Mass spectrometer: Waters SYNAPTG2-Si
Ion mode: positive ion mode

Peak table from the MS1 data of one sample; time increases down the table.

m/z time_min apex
282.264 2.96 9.4e3
282.213 2.96 8.6e3
282.466 2.96 2.0e3
163.122 2.96 1.5e3
106.066 3.01 6.4e3
80.049 3.01 4.2e3
170.349 3.01 2.7e3
123.068 3.01 1.9e3
94.065 3.01 1.6e3
96.080 3.01 1.5e3
152.324 3.01 1.3e3
137.047 3.01 1.3e3
257.248 3.05 1.3e3
456.099 3.11 1.2e4
463.196 3.11 6.3e3
455.104 3.11 1.8e3
349.198 3.11 1.6e3
234.943 3.11 1.2e3
551.998 3.12 1.7e3
136.074 3.12 1.7e3
396.041 3.12 1.4e3
182.082 3.14 1.4e3
94.064 3.17 1.4e3
156.112 3.17 1.3e3
126.054 3.19 4.0e3
170.128 3.19 3.6e3
404.175 3.19 2.4e3
194.079 3.19 2.2e3
323.825 3.28 1.2e3
255.110 3.29 2.6e3
176.091 3.31 6.9e3
362.687 3.31 3.5e3
276.636 3.31 2.9e3
348.172 3.31 2.0e3
257.958 3.31 1.6e3
195.912 3.31 1.5e3
258.080 3.33 3.8e3
234.941 3.33 3.3e3
252.906 3.33 2.3e3
329.990 3.33 2.1e3
136.945 3.33 1.7e3
269.619 3.33 1.7e3
248.957 3.33 1.3e3
275.921 3.33 1.2e3
467.932 3.35 1.7e3
291.149 3.35 1.7e3
203.053 3.35 1.4e3
344.135 3.36 7.6e3
326.125 3.36 6.4e3
318.064 3.43 1.2e4
336.232 3.43 7.4e3
336.174 3.43 6.8e3
357.177 3.43 5.3e3
336.285 3.43 4.3e3
339.166 3.43 3.5e3
317.067 3.43 2.1e3
336.452 3.43 1.9e3
174.973 3.43 1.9e3
358.058 3.43 1.6e3
274.057 3.43 1.5e3
374.031 3.43 1.5e3
156.966 3.43 1.2e3
194.117 3.45 3.2e3
362.229 3.45 2.2e3
292.066 3.45 1.5e3
194.953 3.45 1.2e3
308.062 3.47 9.8e3
317.136 3.47 1.7e3
204.135 3.48 6.9e3
200.164 3.48 6.1e3
352.176 3.48 3.4e3
267.128 3.48 2.9e3
235.118 3.48 2.1e3
296.154 3.50 4.8e3
158.002 3.55 3.3e3
271.129 3.56 9.3e3
184.969 3.56 1.4e3
118.086 3.58 2.2e3
332.133 3.61 1.5e3
446.191 3.63 1.6e3
283.123 3.65 1.9e3
242.084 3.68 4.2e3
224.074 3.68 1.4e3
270.157 3.70 7.6e3
141.958 3.70 4.7e3
72.937 3.73 1.8e3
100.943 3.73 1.3e3
473.024 3.79 8.2e3
208.154 3.80 6.8e3
207.986 3.80 1.6e3
180.119 3.80 1.5e3
268.106 3.80 1.3e3
116.143 3.82 7.4e3
299.126 3.84 3.8e3
130.007 3.84 1.7e3
253.760 3.85 2.0e3
213.923 3.87 1.7e3
174.973 3.91 1.1e4
156.962 3.91 9.7e3
192.938 3.91 3.5e3
215.955 3.91 3.0e3
158.961 3.91 2.4e3
212.919 3.91 2.4e3
304.888 3.91 2.1e3
235.120 3.91 1.6e3
174.927 3.91 1.6e3
170.978 3.91 1.4e3
188.988 3.91 1.3e3
217.952 3.91 1.2e3
256.968 3.91 1.2e3
118.085 3.92 2.4e3
318.939 3.92 2.1e3
209.103 3.92 1.5e3
206.955 3.92 1.2e3
269.919 3.92 1.2e3
230.930 3.92 1.2e3
262.121 3.94 1.2e3
172.169 3.96 4.8e3
445.179 3.97 1.4e3
463.194 4.01 2.5e3
236.939 4.01 2.5e3
493.554 4.04 2.6e3
90.948 4.04 2.5e3
242.084 4.05 1.9e3
149.022 4.05 1.6e3
261.124 4.07 1.3e3
370.417 4.11 8.8e3
370.668 4.11 7.0e3
176.091 4.14 4.9e3
329.157 4.14 4.0e3
300.639 4.14 3.8e3
302.104 4.14 2.9e3
395.167 4.14 1.6e3
350.093 4.16 1.1e4
349.093 4.16 1.9e3
435.190 4.17 1.6e3
290.459 4.19 1.6e3
230.187 4.21 4.8e3
204.134 4.23 4.2e3
319.151 4.26 9.6e3
152.087 4.28 8.5e3
137.065 4.28 3.3e3
151.091 4.28 1.3e3
258.426 4.31 1.0e4
479.168 4.31 8.5e3
198.039 4.31 7.8e3
172.042 4.31 7.0e3
497.179 4.31 6.7e3
178.069 4.31 5.3e3
222.076 4.31 5.2e3
242.085 4.31 4.5e3
212.073 4.31 4.4e3
478.170 4.31 3.4e3
496.180 4.31 3.4e3
154.031 4.31 2.8e3
138.071 4.31 2.6e3
78.985 4.31 2.5e3
216.050 4.31 2.2e3
259.540 4.31 2.2e3
272.113 4.31 2.1e3
197.041 4.31 2.1e3
324.040 4.31 1.3e3
257.544 4.31 1.3e3
257.431 4.31 1.2e3
501.150 4.31 1.2e3
258.553 4.33 2.5e3
342.050 4.33 2.2e3
280.082 4.33 1.7e3
96.994 4.33 1.7e3
517.122 4.33 1.2e3
296.051 4.33 1.2e3
274.093 4.35 1.4e3
315.156 4.36 1.8e3
458.018 4.36 1.3e3
267.146 4.38 3.7e3
379.371 4.38 2.4e3
432.797 4.38 1.4e3
432.400 4.38 1.4e3
336.075 4.38 1.3e3
379.171 4.40 2.2e3
381.849 4.40 1.7e3
360.498 4.40 1.7e3
372.075 4.40 1.4e3
382.014 4.40 1.4e3
379.570 4.40 1.3e3
432.601 4.41 1.5e3
360.666 4.41 1.2e3
170.066 4.43 7.7e3
224.129 4.43 6.2e3
385.131 4.43 4.0e3
136.062 4.43 2.6e3
193.067 4.43 2.0e3
328.081 4.45 1.7e3
329.138 4.45 1.2e3
492.223 4.47 2.0e3
346.163 4.47 1.5e3
433.705 4.47 1.4e3
289.472 4.48 6.6e3
404.986 4.50 1.4e3
405.186 4.50 1.3e3
